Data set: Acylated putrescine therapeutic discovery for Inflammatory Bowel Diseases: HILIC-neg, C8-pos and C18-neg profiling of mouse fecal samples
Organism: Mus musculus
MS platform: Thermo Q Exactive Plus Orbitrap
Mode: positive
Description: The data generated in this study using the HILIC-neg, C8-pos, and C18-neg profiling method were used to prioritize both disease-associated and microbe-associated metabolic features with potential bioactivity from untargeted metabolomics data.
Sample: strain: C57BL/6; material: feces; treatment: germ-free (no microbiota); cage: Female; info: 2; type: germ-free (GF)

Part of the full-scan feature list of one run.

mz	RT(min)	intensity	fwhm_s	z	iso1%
541.265	0.70	2.6e6	4	1	32
480.278	0.70	2.3e6	3	1	30
463.184	0.74	8.4e6	7	1	27
277.089	0.76	2.5e6	4	1	10
433.173	0.76	2.4e6	6	1	22
527.158	0.76	1.2e7	5	1	22
439.142	0.76	8.2e6	5	1	17
365.105	0.76	4.0e6	5	1	14
493.280	2.27	3.4e6	11	1	31
438.238	2.55	1.1e7	6	1	26
460.220	2.55	8.3e6	6	1	28
236.071	2.78	9.0e6	159	-	-
433.173	3.02	1.4e7	4	1	27
411.191	3.02	9.1e6	4	1	26
873.367	3.03	2.7e6	3	1	53
441.202	3.04	3.5e7	4	1	26
903.378	3.04	5.0e6	3	1	52
463.183	3.05	3.8e7	5	1	26
499.255	3.05	2.0e6	5	1	26
541.265	3.12	4.1e6	4	1	32
568.242	3.19	5.7e6	3	1	34
450.233	3.29	4.3e6	3	1	22
563.321	3.32	2.5e6	4	1	25
541.265	3.40	5.1e6	3	1	30
563.247	3.42	2.4e6	3	1	32
613.282	3.43	1.4e7	3	1	32
398.274	3.44	6.2e6	4	1	18
489.307	3.46	5.5e6	3	1	30
511.288	3.46	3.0e6	3	1	28
511.255	3.46	3.0e6	3	1	29
585.291	3.48	3.2e6	3	1	35
412.236	3.48	2.0e6	5	1	21
533.325	3.48	2.8e7	3	1	30
480.277	3.48	1.0e7	3	1	29
516.299	3.48	6.9e6	3	1	32
498.288	3.48	5.8e6	3	1	30
538.281	3.48	2.7e6	3	1	34
226.180	3.49	1.3e7	7	1	15
266.172	3.50	5.4e6	8	-	-
486.327	3.51	1.9e6	4	1	27
400.269	3.52	3.1e6	3	1	22
402.285	3.58	3.2e6	4	1	22
545.333	3.59	2.6e6	3	1	28
456.316	3.59	1.6e7	4	1	23
226.180	3.61	2.3e7	3	1	14
266.172	3.61	9.5e6	3	1	14
244.190	3.61	6.8e6	3	1	14
500.342	3.62	2.3e6	3	1	23
460.244	3.63	2.0e6	11	1	35
695.378	3.63	4.5e6	3	1	38
228.196	3.64	3.2e7	3	1	14
282.204	3.64	1.7e7	3	1	15
544.369	3.64	2.2e6	3	1	26
250.177	3.65	3.2e6	3	1	13
276.196	3.65	5.3e6	3	1	18
316.188	3.66	1.9e6	6	1	18
466.316	3.67	2.4e6	3	1	29
327.008	3.68	6.6e6	6	1	11
331.002	3.68	2.0e6	6	1	10
377.279	3.71	2.0e6	4	1	24
382.258	3.72	1.9e6	3	-	-
514.358	3.72	2.3e7	3	1	27
361.285	3.73	1.0e7	3	1	25
395.290	3.73	3.6e6	3	1	23
417.272	3.73	2.0e6	3	1	25
258.206	3.73	5.0e6	4	1	15
401.277	3.73	4.0e6	3	1	26
379.295	3.73	2.0e7	3	1	24
428.300	3.73	3.0e6	3	1	26
558.384	3.74	2.1e6	3	1	30
394.225	3.75	4.6e6	3	1	19
533.325	3.76	3.0e7	2	1	30
488.275	3.76	8.0e6	6	1	29
516.299	3.76	5.6e6	2	1	29
498.288	3.76	4.7e6	3	1	28
480.278	3.76	3.3e6	2	1	27
538.281	3.76	2.6e6	3	1	33
462.267	3.76	2.0e6	2	1	30
560.262	3.76	1.9e6	3	1	30
383.326	3.76	6.0e6	3	1	23
258.206	3.81	5.4e6	3	1	14
401.277	3.81	4.7e6	3	1	23
274.274	3.81	1.2e7	3	1	17
572.400	3.82	2.0e7	3	1	30
430.316	3.82	3.7e6	3	1	25
363.300	3.82	2.0e6	3	1	23
567.317	3.84	4.1e6	4	1	34
381.311	3.84	4.3e6	6	1	24
230.248	3.84	3.9e6	6	1	16
221.117	3.85	4.5e6	4	1	15
277.179	3.85	3.1e6	3	1	20
494.347	3.86	2.7e6	3	1	32
288.289	3.87	4.1e7	6	1	18
228.196	3.87	1.7e7	3	1	14
296.219	3.87	9.0e6	3	1	16
242.211	3.87	3.1e6	3	1	16
385.342	3.87	2.5e6	3	1	22
410.290	3.89	4.2e6	3	1	24
579.317	3.89	3.9e6	3	1	36
300.289	3.89	1.9e6	7	1	18
272.258	3.91	1.1e7	3	1	18
630.442	3.91	1.4e7	4	1	33
368.279	3.91	5.7e6	3	1	23
294.206	3.91	4.3e6	3	1	19
244.263	3.91	2.8e6	8	1	14
356.279	3.91	2.2e6	3	1	27
456.331	3.92	9.9e6	3	1	27
517.330	3.92	2.1e6	3	1	32
304.284	3.93	7.1e6	6	1	18
304.299	3.94	2.8e6	3	1	23
430.888	3.95	4.9e6	4	1	10
428.891	3.95	2.6e6	4	1	9
452.870	3.95	2.3e6	4	1	9
442.352	3.96	4.8e6	3	1	30
249.182	3.98	2.2e6	6	1	16
343.295	3.98	3.7e6	6	1	22
688.483	4.00	9.6e6	4	1	36
299.161	4.02	5.7e6	3	1	19
277.179	4.02	4.1e6	3	1	20
221.117	4.02	2.0e6	4	1	13
302.305	4.02	2.0e7	6	1	19
351.252	4.04	3.7e6	4	1	25
391.245	4.04	3.2e6	5	1	23
370.295	4.05	3.5e6	4	1	25
284.221	4.05	2.0e6	7	1	17
279.159	4.07	1.7e7	5	1	18
301.140	4.09	4.1e6	5	1	18
746.525	4.10	4.6e6	4	1	39
316.320	4.10	1.4e7	7	1	21
393.261	4.10	5.8e6	5	1	23
353.268	4.10	3.4e6	5	1	25
258.279	4.12	9.2e6	6	1	18
328.320	4.12	4.2e6	7	1	22
396.310	4.12	3.1e6	3	1	26
267.172	4.15	2.1e6	5	1	14
372.310	4.17	2.7e6	3	1	24
300.289	4.18	3.5e6	4	1	20
332.331	4.18	2.7e6	3	1	27
411.300	4.20	2.7e6	5	2	44
332.315	4.20	2.5e6	6	1	21
277.216	4.22	3.3e6	7	1	19
318.300	4.22	6.6e6	3	1	20
340.282	4.22	2.7e6	3	1	19
295.226	4.23	5.5e6	4	1	19
297.203	4.23	3.0e6	3	1	16
399.250	4.23	3.8e7	3	1	19
310.237	4.25	3.3e6	3	1	21
330.209	4.27	2.7e6	6	1	19
354.336	4.27	2.0e6	9	1	25
279.231	4.31	8.1e6	6	1	19
395.276	4.31	2.1e6	7	1	25
440.321	4.32	2.4e6	5	2	47
330.336	4.33	5.8e7	7	1	21
302.305	4.38	2.2e6	4	1	21
286.310	4.40	7.4e6	7	1	21
424.342	4.44	3.7e6	3	1	28
297.242	4.45	1.9e6	5	1	21
402.357	4.46	1.9e6	4	1	24
281.247	4.48	2.8e6	4	1	21
356.352	4.48	1.3e7	8	1	24
236.071	4.51	9.6e6	52	-	-
590.425	4.51	5.1e6	8	-	-
326.268	4.51	2.1e6	6	1	20
546.399	4.51	9.9e6	8	1	33
502.373	4.52	1.5e7	7	1	32
458.347	4.53	1.6e7	7	1	28
414.321	4.53	1.4e7	7	1	26
344.225	4.53	2.2e6	6	1	20
400.341	4.56	3.5e6	4	1	24
678.478	4.56	2.0e6	8	1	40
634.451	4.57	3.1e6	8	1	35
344.315	4.60	2.2e6	4	1	23
391.224	4.66	2.4e6	5	-	-
375.250	4.67	6.5e7	4	1	23
353.268	4.67	4.8e7	4	1	23
370.295	4.67	1.5e7	4	1	24
261.221	4.67	5.4e6	4	1	19
335.257	4.67	5.0e6	4	1	23
384.310	4.67	3.4e6	3	1	25
325.234	4.68	2.6e7	5	1	19
303.252	4.68	1.8e7	3	1	20
285.242	4.68	1.4e7	4	1	18
320.279	4.68	2.9e6	3	1	19
627.479	4.68	2.6e6	2	1	41
520.339	4.69	3.5e7	3	1	29
478.293	4.71	2.0e6	3	-	-
467.278	4.74	6.7e6	5	1	39
545.348	4.74	3.5e6	7	1	22
994.586	4.75	3.7e6	5	1	67
1012.593	4.75	2.3e6	3	1	52
502.315	4.75	1.2e9	5	1	32
485.289	4.75	6.6e8	5	1	32
986.597	4.75	8.7e7	3	1	67
337.200	4.75	3.6e7	5	1	22
991.552	4.75	2.2e7	4	1	69
351.179	4.75	7.4e6	5	1	28
556.441	4.75	2.1e6	3	1	32
319.190	4.75	2.9e6	5	1	28
424.362	4.76	3.6e6	8	1	30
380.336	4.76	2.8e6	6	1	25
